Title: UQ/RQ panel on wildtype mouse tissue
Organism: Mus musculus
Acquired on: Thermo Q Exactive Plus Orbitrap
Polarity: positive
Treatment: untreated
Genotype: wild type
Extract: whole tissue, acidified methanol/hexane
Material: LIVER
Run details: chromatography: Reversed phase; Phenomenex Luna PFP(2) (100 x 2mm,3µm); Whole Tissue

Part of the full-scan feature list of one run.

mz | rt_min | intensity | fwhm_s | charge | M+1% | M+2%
768.539 | 0.89 | 8.8e5 | 1 | 1 | 51 | 14
773.494 | 0.89 | 3.3e5 | 2 | 1 | 48 | 14
751.513 | 0.89 | 2.6e5 | 1 | 1 | 64 | 20
796.566 | 0.89 | 9.8e4 | 1 | 1 | 47 | 12
789.469 | 0.89 | 5.9e4 | 1 | 1 | 31 | -
708.492 | 0.92 | 6.2e4 | 2 | 1 | 40 | 13
664.463 | 0.94 | 8.5e4 | 2 | 1 | 36 | 9
620.438 | 0.97 | 8.2e4 | 2 | 1 | 40 | 11
698.405 | 1.60 | 4.5e4 | 4 | 1 | 43 | 17
855.744 | 1.69 | 1.0e5 | 2 | - | - | -
601.521 | 1.69 | 5.1e4 | 1 | 1 | 45 | -
603.535 | 1.69 | 4.8e4 | 1 | 1 | 33 | -
641.367 | 1.69 | 3.8e4 | 1 | - | - | -
663.455 | 1.69 | 2.0e5 | 2 | 1 | 50 | 13
680.482 | 1.69 | 3.5e4 | 1 | 1 | 40 | -
786.603 | 2.93 | 3.7e4 | 181 | - | - | -
736.491 | 3.52 | 9.6e4 | 35 | 1 | 48 | -
700.574 | 3.78 | 1.1e5 | 7 | 1 | 50 | 13
786.500 | 3.90 | 3.7e4 | 25 | - | - | -
712.490 | 3.96 | 4.9e4 | 12 | 1 | 43 | -
760.599 | 3.96 | 4.1e4 | 11 | 1 | 48 | -
788.630 | 3.98 | 4.3e4 | 11 | - | - | -
790.556 | 3.98 | 3.9e4 | 12 | 1 | 47 | -
836.523 | 3.99 | 7.0e4 | 6 | 1 | 49 | -
762.508 | 4.00 | 3.3e6 | 8 | 1 | 48 | 14
784.485 | 4.00 | 1.3e5 | 8 | 1 | 49 | -
621.492 | 4.00 | 1.2e5 | 6 | 1 | 45 | 22
689.500 | 4.00 | 4.3e4 | 7 | 1 | 34 | -
786.620 | 4.01 | 6.7e4 | 12 | 1 | 51 | -
810.604 | 4.02 | 5.2e4 | 13 | - | - | -
688.498 | 4.03 | 1.1e5 | 12 | - | - | -
760.588 | 4.03 | 3.5e4 | 10 | - | - | -
738.508 | 4.05 | 2.0e6 | 6 | 1 | 45 | 12
812.513 | 4.05 | 3.1e5 | 8 | 1 | 55 | 19
760.469 | 4.05 | 7.7e4 | 6 | 1 | 45 | -
840.536 | 4.06 | 4.5e4 | 10 | - | - | -
766.525 | 4.07 | 4.9e4 | 18 | 1 | 47 | -
750.506 | 4.08 | 6.5e4 | 9 | 1 | 63 | 53
628.196 | 4.09 | 7.2e5 | 2 | 1 | 62 | 45
788.516 | 4.09 | 3.5e5 | 6 | 1 | 53 | 18
714.509 | 4.09 | 1.5e5 | 7 | 1 | 48 | -
601.530 | 4.09 | 8.3e4 | 7 | 1 | 39 | -
817.456 | 4.09 | 3.9e4 | 9 | 1 | 48 | 23
678.479 | 4.10 | 7.8e4 | 20 | - | - | -
634.451 | 4.10 | 7.1e4 | 19 | - | - | -
600.472 | 4.10 | 4.4e4 | 23 | - | - | -
635.463 | 4.10 | 4.1e4 | 12 | - | - | -
689.512 | 4.10 | 3.6e4 | 8 | - | - | -
664.458 | 4.13 | 1.7e5 | 29 | 1 | 32 | -
614.486 | 4.13 | 5.3e4 | 17 | - | - | -
644.500 | 4.13 | 5.1e4 | 16 | - | - | -
685.388 | 4.13 | 5.0e4 | 15 | - | - | -
628.502 | 4.14 | 8.0e4 | 17 | - | - | -
672.525 | 4.14 | 7.8e4 | 16 | - | - | -
722.507 | 4.14 | 7.7e4 | 16 | - | - | -
716.548 | 4.14 | 5.7e4 | 20 | 1 | 44 | -
658.511 | 4.14 | 4.4e4 | 27 | - | - | -
729.417 | 4.14 | 3.9e4 | 23 | 1 | 29 | -
686.548 | 4.15 | 5.1e4 | 15 | 1 | 54 | -
833.558 | 4.16 | 3.9e4 | 2 | - | - | -
642.515 | 4.17 | 6.9e4 | 15 | - | - | -
688.519 | 4.17 | 4.9e4 | 3 | - | - | -
730.574 | 4.17 | 4.2e4 | 12 | - | - | -
629.493 | 4.17 | 3.9e4 | 10 | - | - | -
934.554 | 4.18 | 6.8e4 | 6 | - | - | -
744.582 | 4.18 | 4.1e4 | 18 | 1 | 57 | -
857.519 | 4.18 | 4.0e4 | 10 | - | - | -
606.471 | 4.18 | 3.8e4 | 11 | 2 | 60 | -
619.452 | 4.19 | 5.6e4 | 11 | 2 | 54 | -
700.557 | 4.19 | 4.4e4 | 9 | - | - | -
612.505 | 4.19 | 4.4e4 | 17 | 1 | 39 | -
765.065 | 4.19 | 4.3e4 | 11 | - | - | -
680.475 | 4.20 | 9.0e4 | 12 | - | - | -
641.363 | 4.21 | 7.5e4 | 30 | - | - | -
856.520 | 4.21 | 7.0e4 | 11 | - | - | -
736.541 | 4.21 | 5.6e4 | 9 | - | - | -
907.706 | 4.21 | 4.4e4 | 4 | - | - | -
809.606 | 4.21 | 4.0e4 | 12 | 2 | 54 | -
648.983 | 4.21 | 3.9e4 | 11 | 2 | 77 | -
810.576 | 4.21 | 3.5e4 | 3 | - | - | -
677.501 | 4.22 | 7.0e4 | 13 | 2 | 67 | -
838.624 | 4.22 | 3.8e4 | 3 | - | - | -
702.215 | 4.23 | 7.4e5 | 2 | 1 | 63 | 49
834.571 | 4.23 | 2.1e5 | 3 | 1 | 51 | -
632.394 | 4.23 | 1.1e5 | 3 | - | - | -
706.210 | 4.23 | 8.0e4 | 6 | - | - | -
693.538 | 4.23 | 3.5e4 | 5 | - | - | -
620.438 | 4.24 | 1.0e5 | 31 | - | - | -
603.453 | 4.24 | 9.3e4 | 12 | 1 | 40 | -
706.521 | 4.24 | 7.7e4 | 11 | 2 | 66 | -
648.481 | 4.24 | 7.2e4 | 13 | - | - | -
603.966 | 4.24 | 7.1e4 | 14 | 1 | 22 | -
674.517 | 4.24 | 6.2e4 | 2 | - | - | -
735.548 | 4.24 | 6.0e4 | 13 | 2 | 91 | -
656.512 | 4.24 | 5.3e4 | 4 | - | - | -
793.582 | 4.24 | 5.3e4 | 14 | 2 | 79 | -
644.509 | 4.24 | 4.9e4 | 13 | - | - | -
607.388 | 4.24 | 4.7e4 | 2 | 1 | 45 | -
673.510 | 4.24 | 4.5e4 | 9 | - | - | -
822.607 | 4.24 | 4.5e4 | 11 | 2 | 71 | -
732.552 | 4.24 | 3.6e4 | 7 | 1 | 65 | -
691.029 | 4.25 | 1.3e5 | 10 | 2 | 64 | -
662.008 | 4.25 | 1.2e5 | 11 | - | - | -
700.545 | 4.25 | 3.8e4 | 6 | - | - | -
702.536 | 4.25 | 3.8e4 | 22 | - | - | -
764.556 | 4.27 | 6.0e4 | 6 | 1 | 55 | -
647.467 | 4.27 | 3.5e4 | 7 | - | - | -
786.578 | 4.28 | 8.1e4 | 4 | - | - | -
791.526 | 4.28 | 4.1e4 | 7 | - | - | -
690.527 | 4.29 | 1.8e5 | 10 | - | - | -
661.510 | 4.29 | 1.6e5 | 12 | 1 | 42 | -
632.485 | 4.29 | 1.4e5 | 12 | 2 | 70 | -
962.629 | 4.29 | 9.4e4 | 5 | 1 | 64 | -
879.283 | 4.29 | 4.0e4 | 9 | 1 | 52 | 97
638.455 | 4.30 | 3.7e4 | 6 | - | - | -
719.549 | 4.31 | 1.6e5 | 9 | 1 | 52 | -
782.655 | 4.32 | 1.3e5 | 4 | 1 | 53 | -
804.637 | 4.32 | 8.0e4 | 4 | 1 | 46 | -
756.641 | 4.32 | 7.5e4 | 4 | - | - | -
621.436 | 4.32 | 4.9e4 | 28 | - | - | -
764.655 | 4.32 | 4.8e4 | 4 | - | - | -
922.750 | 4.32 | 4.7e4 | 10 | - | - | -
656.507 | 4.32 | 4.2e4 | 6 | - | - | -
757.624 | 4.32 | 3.6e4 | 4 | - | - | -
929.688 | 4.32 | 3.5e4 | 11 | - | - | -
748.568 | 4.33 | 1.6e5 | 9 | 2 | 81 | -
655.483 | 4.33 | 4.0e4 | 5 | - | - | -
923.767 | 4.33 | 4.0e4 | 8 | - | - | -
619.416 | 4.33 | 3.9e4 | 2 | - | - | -
720.049 | 4.34 | 1.4e5 | 9 | 1 | 21 | -
777.589 | 4.34 | 1.4e5 | 8 | 2 | 85 | -
808.669 | 4.34 | 5.7e4 | 6 | 1 | 44 | -
882.669 | 4.34 | 3.9e4 | 12 | - | - | -
830.642 | 4.34 | 3.7e4 | 3 | - | - | -
806.609 | 4.35 | 1.2e5 | 7 | 2 | 80 | -
828.703 | 4.35 | 3.7e4 | 4 | - | - | -
776.234 | 4.36 | 5.2e5 | 2 | 1 | 74 | 64
835.630 | 4.36 | 8.0e4 | 7 | 2 | 75 | -
724.506 | 4.36 | 7.5e4 | 3 | - | - | -
696.476 | 4.36 | 6.1e4 | 3 | - | - | -
850.689 | 4.36 | 3.8e4 | 3 | - | - | -
781.223 | 4.36 | 3.8e4 | 2 | - | - | -
793.538 | 4.36 | 3.6e4 | 2 | - | - | -
864.649 | 4.37 | 5.8e4 | 7 | - | - | -
638.492 | 4.38 | 1.3e5 | 3 | 1 | 45 | -
666.522 | 4.38 | 4.5e4 | 3 | - | - | -
865.677 | 4.39 | 6.3e4 | 12 | - | - | -
643.443 | 4.39 | 4.9e4 | 4 | - | - | -
905.661 | 4.39 | 4.5e4 | 16 | - | - | -
656.229 | 4.40 | 8.5e4 | 2 | 1 | 67 | 42
796.672 | 4.40 | 4.0e4 | 7 | - | - | -
631.483 | 4.40 | 4.0e4 | 20 | - | - | -
865.152 | 4.40 | 3.9e4 | 7 | 1 | 32 | -
893.712 | 4.43 | 1.5e5 | 16 | 1 | 59 | -
923.748 | 4.43 | 5.3e4 | 6 | - | - | -
866.692 | 4.43 | 4.6e4 | 13 | - | - | -
614.625 | 4.43 | 4.4e4 | 27 | - | - | -
889.671 | 4.43 | 4.3e4 | 13 | 1 | 48 | -
629.477 | 4.43 | 3.7e4 | 6 | - | - | -
914.751 | 4.43 | 3.7e4 | 5 | - | - | -
622.469 | 4.44 | 9.5e4 | 2 | 1 | 35 | -
627.419 | 4.44 | 5.2e4 | 4 | - | - | -
871.746 | 4.44 | 3.5e4 | 10 | - | - | -
738.507 | 4.45 | 5.5e4 | 6 | - | - | -
848.629 | 4.48 | 6.7e4 | 7 | 1 | 60 | -
850.253 | 4.49 | 3.7e5 | 2 | 1 | 83 | 71
680.613 | 4.49 | 5.9e4 | 11 | - | - | -
730.549 | 4.49 | 5.1e4 | 4 | - | - | -
694.636 | 4.49 | 3.6e4 | 10 | - | - | -
624.599 | 4.49 | 3.5e4 | 4 | - | - | -
611.430 | 4.50 | 1.5e5 | 4 | 1 | 36 | -
606.471 | 4.50 | 9.9e4 | 3 | 1 | 37 | -
633.525 | 4.50 | 4.5e4 | 4 | - | - | -
731.543 | 4.50 | 4.1e4 | 3 | 1 | 69 | -
888.628 | 4.51 | 1.8e5 | 2 | - | - | -
744.562 | 4.51 | 1.7e5 | 5 | 1 | 44 | 20
885.694 | 4.51 | 1.5e5 | 21 | - | - | -
889.651 | 4.51 | 1.4e5 | 3 | - | - | -
712.470 | 4.51 | 1.0e5 | 2 | - | - | -
908.684 | 4.51 | 9.0e4 | 102 | - | - | -
816.627 | 4.51 | 8.4e4 | 5 | - | - | -
886.712 | 4.51 | 8.1e4 | 29 | - | - | -
672.546 | 4.51 | 7.9e4 | 6 | - | - | -
866.698 | 4.51 | 7.8e4 | 22 | - | - | -
857.659 | 4.51 | 7.8e4 | 8 | - | - | -
677.491 | 4.51 | 7.0e4 | 6 | - | - | -
629.455 | 4.51 | 6.9e4 | 2 | - | - | -
799.651 | 4.51 | 6.5e4 | 5 | - | - | -
925.697 | 4.51 | 6.1e4 | 7 | - | - | -
798.651 | 4.51 | 5.9e4 | 3 | - | - | -
803.606 | 4.51 | 5.5e4 | 6 | - | - | -
856.654 | 4.51 | 5.4e4 | 3 | - | - | -
717.424 | 4.51 | 5.2e4 | 2 | - | - | -
804.621 | 4.51 | 4.9e4 | 6 | - | - | -
633.513 | 4.51 | 4.8e4 | 7 | - | - | -
801.601 | 4.51 | 4.6e4 | 4 | - | - | -
802.600 | 4.51 | 4.6e4 | 8 | - | - | -
906.677 | 4.51 | 4.4e4 | 6 | - | - | -
951.704 | 4.51 | 4.4e4 | 27 | - | - | -
619.435 | 4.51 | 3.6e4 | 9 | - | - | -
641.515 | 4.52 | 1.9e6 | 2 | - | - | -
658.542 | 4.52 | 1.7e6 | 2 | 1 | 50 | 15
784.670 | 4.52 | 8.0e5 | 3 | 1 | 55 | -
623.505 | 4.52 | 6.9e5 | 2 | - | - | -
806.650 | 4.52 | 6.9e5 | 4 | 1 | 48 | 21
667.530 | 4.52 | 5.4e5 | 2 | 1 | 45 | 13
684.557 | 4.52 | 5.4e5 | 2 | 1 | 52 | 56
810.687 | 4.52 | 4.8e5 | 3 | 1 | 53 | 17
832.665 | 4.52 | 4.0e5 | 5 | 1 | 55 | 21
766.657 | 4.52 | 3.5e5 | 4 | 1 | 51 | 18
679.468 | 4.52 | 3.4e5 | 2 | - | - | -
689.509 | 4.52 | 2.5e5 | 2 | 1 | 48 | 107
909.696 | 4.52 | 2.2e5 | 98 | 1 | 62 | -
830.633 | 4.52 | 2.2e5 | 4 | 1 | 61 | -
792.676 | 4.52 | 2.1e5 | 3 | 1 | 51 | -
608.528 | 4.52 | 2.0e5 | 3 | - | - | -
835.581 | 4.52 | 1.5e5 | 5 | - | - | -
937.727 | 4.52 | 1.3e5 | 98 | 1 | 55 | 59
613.484 | 4.52 | 1.2e5 | 3 | 1 | 60 | -
933.695 | 4.52 | 1.1e5 | 28 | 1 | 66 | -
625.513 | 4.52 | 8.8e4 | 2 | - | - | -
881.677 | 4.52 | 8.3e4 | 11 | 1 | 62 | -
931.682 | 4.52 | 7.4e4 | 9 | 1 | 70 | -
757.623 | 4.52 | 7.2e4 | 6 | - | - | -
874.804 | 4.52 | 6.5e4 | 3 | - | - | -
604.606 | 4.52 | 6.4e4 | 2 | 1 | 39 | -
657.508 | 4.52 | 5.9e4 | 6 | - | - | -
814.647 | 4.52 | 5.4e4 | 7 | - | - | -
630.634 | 4.52 | 5.4e4 | 5 | - | - | -
787.596 | 4.52 | 5.0e4 | 11 | - | - | -
707.479 | 4.52 | 4.8e4 | 4 | - | - | -
803.592 | 4.52 | 4.7e4 | 6 | - | - | -
683.549 | 4.52 | 4.6e4 | 3 | - | - | -
750.506 | 4.52 | 4.2e4 | 5 | 1 | 63 | -
827.626 | 4.52 | 4.0e4 | 4 | - | - | -
853.719 | 4.52 | 4.0e4 | 7 | - | - | -
821.566 | 4.52 | 4.0e4 | 3 | - | - | -
675.489 | 4.52 | 3.9e4 | 6 | - | - | -
949.678 | 4.52 | 3.7e4 | 8 | - | - | -
928.721 | 4.52 | 3.6e4 | 7 | - | - | -
666.518 | 4.52 | 3.6e4 | 5 | - | - | -
932.673 | 4.52 | 3.5e4 | 6 | - | - | -
617.516 | 4.53 | 6.0e5 | 2 | 1 | 45 | 12
643.529 | 4.53 | 3.2e5 | 2 | - | - | -
603.534 | 4.53 | 2.1e5 | 9 | 1 | 40 | 14
634.545 | 4.53 | 2.1e5 | 4 | 1 | 46 | 16
919.727 | 4.53 | 2.1e5 | 6 | 1 | 59 | -
911.712 | 4.53 | 2.0e5 | 99 | 1 | 58 | 63
894.727 | 4.53 | 1.9e5 | 6 | - | - | -
867.706 | 4.53 | 1.7e5 | 5 | 1 | 63 | -
897.749 | 4.53 | 1.7e5 | 5 | - | - | -
869.721 | 4.53 | 1.6e5 | 6 | - | - | -
615.584 | 4.53 | 1.5e5 | 6 | 1 | 39 | -
883.678 | 4.53 | 1.4e5 | 80 | 1 | 58 | -
738.511 | 4.53 | 1.3e5 | 4 | - | - | -
935.712 | 4.53 | 1.3e5 | 28 | 1 | 82 | -
923.759 | 4.53 | 1.2e5 | 5 | 1 | 59 | -
639.497 | 4.53 | 1.1e5 | 6 | - | - | -
898.773 | 4.53 | 1.1e5 | 6 | - | - | -
918.714 | 4.53 | 9.7e4 | 17 | - | - | -
749.518 | 4.53 | 7.7e4 | 3 | - | - | -
822.606 | 4.53 | 7.6e4 | 4 | 1 | 73 | -
887.694 | 4.53 | 7.6e4 | 12 | - | - | -
914.735 | 4.53 | 7.6e4 | 14 | - | - | -
763.517 | 4.53 | 7.5e4 | 4 | - | - | -
739.499 | 4.53 | 7.2e4 | 4 | - | - | -
655.476 | 4.53 | 7.2e4 | 6 | - | - | -
872.778 | 4.53 | 7.0e4 | 4 | - | - | -
841.689 | 4.53 | 7.0e4 | 20 | - | - | -
843.699 | 4.53 | 6.5e4 | 7 | - | - | -
839.666 | 4.53 | 6.3e4 | 4 | - | - | -
602.527 | 4.53 | 5.8e4 | 5 | - | - | -
755.581 | 4.53 | 5.7e4 | 4 | - | - | -
943.721 | 4.53 | 5.7e4 | 7 | 1 | 77 | -
879.738 | 4.53 | 5.6e4 | 5 | - | - | -
762.516 | 4.53 | 5.5e4 | 5 | - | - | -
853.747 | 4.53 | 5.4e4 | 4 | - | - | -
859.684 | 4.53 | 5.3e4 | 8 | - | - | -
899.757 | 4.53 | 5.2e4 | 5 | - | - | -
743.616 | 4.53 | 4.9e4 | 7 | - | - | -
929.687 | 4.53 | 4.9e4 | 4 | - | - | -
711.564 | 4.53 | 4.8e4 | 4 | - | - | -
736.524 | 4.53 | 4.7e4 | 7 | 1 | 65 | -
855.630 | 4.53 | 4.7e4 | 8 | - | - | -
877.741 | 4.53 | 4.7e4 | 3 | 1 | 74 | -
880.759 | 4.53 | 4.6e4 | 4 | - | - | -
878.733 | 4.53 | 4.5e4 | 4 | - | - | -
756.618 | 4.53 | 4.4e4 | 4 | - | - | -
900.786 | 4.53 | 4.4e4 | 6 | - | - | -
829.628 | 4.53 | 4.4e4 | 9 | - | - | -
764.538 | 4.53 | 4.3e4 | 3 | - | - | -
777.548 | 4.53 | 4.2e4 | 4 | - | - | -
800.641 | 4.53 | 4.0e4 | 4 | - | - | -
957.705 | 4.53 | 3.9e4 | 4 | 1 | 79 | -
967.724 | 4.53 | 3.7e4 | 7 | - | - | -
629.554 | 4.53 | 3.7e4 | 4 | - | - | -
700.576 | 4.54 | 2.1e5 | 4 | 1 | 63 | -
607.392 | 4.54 | 1.2e5 | 3 | - | - | -
758.582 | 4.54 | 1.1e5 | 6 | 1 | 61 | -
871.733 | 4.54 | 8.6e4 | 8 | - | - | -
812.517 | 4.54 | 7.0e4 | 6 | - | - | -
841.696 | 4.54 | 6.8e4 | 6 | - | - | -
916.701 | 4.54 | 6.0e4 | 5 | - | - | -
858.671 | 4.54 | 5.3e4 | 15 | - | - | -
652.451 | 4.54 | 5.2e4 | 2 | 1 | 43 | -
815.665 | 4.54 | 5.0e4 | 8 | - | - | -
712.584 | 4.54 | 4.9e4 | 6 | - | - | -
942.715 | 4.54 | 4.8e4 | 5 | - | - | -
788.525 | 4.54 | 4.6e4 | 4 | - | - | -
699.597 | 4.54 | 4.5e4 | 5 | - | - | -
852.727 | 4.54 | 4.4e4 | 8 | - | - | -
671.462 | 4.54 | 4.4e4 | 29 | - | - | -
844.669 | 4.54 | 4.4e4 | 4 | - | - | -
720.530 | 4.54 | 4.2e4 | 8 | - | - | -
738.647 | 4.54 | 4.1e4 | 10 | - | - | -
733.537 | 4.54 | 4.1e4 | 7 | - | - | -
926.709 | 4.54 | 4.0e4 | 9 | - | - | -
708.638 | 4.54 | 3.9e4 | 9 | - | - | -
674.484 | 4.54 | 3.9e4 | 6 | - | - | -
624.420 | 4.54 | 3.8e4 | 4 | - | - | -
645.456 | 4.54 | 3.8e4 | 4 | 1 | 49 | -
947.676 | 4.54 | 3.5e4 | 4 | - | - | -
776.560 | 4.54 | 3.5e4 | 4 | - | - | -
714.599 | 4.55 | 1.2e5 | 3 | 1 | 68 | -
719.541 | 4.55 | 8.4e4 | 5 | - | - | -
728.607 | 4.55 | 6.1e4 | 7 | 1 | 69 | -
752.673 | 4.55 | 4.5e4 | 6 | - | - | -
750.663 | 4.55 | 3.6e4 | 11 | - | - | -
610.634 | 4.56 | 1.3e5 | 3 | 1 | 45 | -
772.598 | 4.56 | 8.6e4 | 6 | 1 | 76 | 45
624.608 | 4.56 | 7.5e4 | 4 | - | - | -
730.248 | 4.56 | 4.8e4 | 2 | 1 | 57 | -
777.541 | 4.57 | 3.6e4 | 4 | - | - | -
939.840 | 4.58 | 1.4e5 | 2 | 1 | 67 | 17
764.678 | 4.58 | 4.0e4 | 10 | 1 | 52 | -
647.462 | 4.59 | 1.5e5 | 4 | 1 | 45 | 21
961.806 | 4.59 | 1.0e5 | 5 | 1 | 61 | -
820.671 | 4.59 | 6.0e4 | 4 | 1 | 51 | -
798.695 | 4.61 | 6.0e4 | 9 | - | - | -
612.612 | 4.61 | 5.0e4 | 34 | - | - | -
600.576 | 4.61 | 4.4e4 | 4 | - | - | -
780.682 | 4.61 | 4.3e4 | 9 | - | - | -
960.771 | 4.61 | 4.0e4 | 6 | - | - | -
662.599 | 4.62 | 4.0e4 | 5 | - | - | -
629.468 | 4.62 | 3.7e4 | 12 | - | - | -
644.596 | 4.63 | 7.7e4 | 2 | - | - | -
626.590 | 4.63 | 5.6e4 | 3 | - | - | -
642.511 | 4.63 | 4.4e4 | 5 | - | - | -
601.516 | 4.63 | 4.4e4 | 2 | - | - | -
766.664 | 4.63 | 4.2e4 | 4 | - | - | -
641.512 | 4.63 | 4.2e4 | 3 | - | - | -
636.558 | 4.63 | 3.7e4 | 2 | - | - | -
634.983 | 4.63 | 3.4e4 | 3 | 1 | 49 | -
615.496 | 4.64 | 9.9e4 | 3 | - | - | -
631.474 | 4.64 | 6.0e4 | 4 | - | - | -
621.975 | 4.64 | 6.0e4 | 2 | 2 | 83 | -
918.228 | 4.64 | 3.9e4 | 2 | - | - | -
916.739 | 4.65 | 5.9e4 | 3 | - | - | -
898.761 | 4.65 | 5.5e4 | 36 | - | - | -
839.669 | 4.65 | 4.1e4 | 5 | - | - | -
924.271 | 4.67 | 2.1e5 | 3 | - | - | -
925.271 | 4.67 | 2.0e5 | 3 | 1 | 81 | 47
778.692 | 4.67 | 5.3e4 | 9 | - | - | -
629.575 | 4.67 | 5.0e4 | 4 | - | - | -
676.614 | 4.67 | 4.4e4 | 7 | 1 | 55 | -
623.387 | 4.68 | 1.0e6 | 3 | 1 | 43 | 13
724.506 | 4.68 | 2.8e5 | 3 | - | - | -
696.475 | 4.68 | 2.4e5 | 2 | 1 | 51 | -
626.470 | 4.68 | 7.1e4 | 4 | - | - | -
872.737 | 4.68 | 5.5e4 | 3 | - | - | -
925.695 | 4.68 | 4.8e4 | 7 | - | - | -
627.458 | 4.68 | 4.6e4 | 4 | - | - | -
907.682 | 4.69 | 1.6e5 | 16 | - | - | -
906.708 | 4.69 | 9.3e4 | 5 | - | - | -
934.718 | 4.69 | 7.8e4 | 2 | - | - | -
881.656 | 4.69 | 6.9e4 | 12 | - | - | -
766.531 | 4.69 | 5.5e4 | 6 | 1 | 63 | -
765.556 | 4.69 | 4.1e4 | 4 | - | - | -
701.410 | 4.70 | 1.5e6 | 4 | 1 | 45 | 18
607.391 | 4.70 | 6.7e5 | 3 | 1 | 43 | 9
726.461 | 4.70 | 3.9e5 | 4 | 1 | 43 | 13
663.689 | 4.70 | 1.3e5 | 4 | 1 | 47 | -
892.695 | 4.70 | 1.3e5 | 6 | - | - | -
773.585 | 4.70 | 9.3e4 | 6 | - | - | -
774.576 | 4.70 | 8.0e4 | 4 | - | - | -
775.565 | 4.70 | 5.8e4 | 6 | 1 | 66 | -
931.684 | 4.70 | 5.3e4 | 8 | - | - | -
663.756 | 4.70 | 4.6e4 | 5 | - | - | -
721.503 | 4.70 | 4.1e4 | 4 | - | - | -
663.455 | 4.71 | 2.2e7 | 3 | 1 | 46 | 12
680.480 | 4.71 | 7.8e6 | 4 | 1 | 48 | 13
708.511 | 4.71 | 5.5e6 | 5 | 1 | 50 | 12
685.435 | 4.71 | 2.6e6 | 3 | 1 | 46 | 12
736.542 | 4.71 | 2.1e6 | 4 | 1 | 51 | 13
750.522 | 4.71 | 7.3e5 | 6 | 1 | 52 | 31
762.559 | 4.71 | 3.4e5 | 4 | 1 | 60 | 34
792.600 | 4.71 | 2.6e5 | 4 | 1 | 64 | 9
807.405 | 4.71 | 2.1e5 | 3 | 1 | 67 | 28
731.489 | 4.71 | 2.1e5 | 5 | 1 | 41 | -
836.567 | 4.71 | 1.8e5 | 4 | 1 | 59 | -
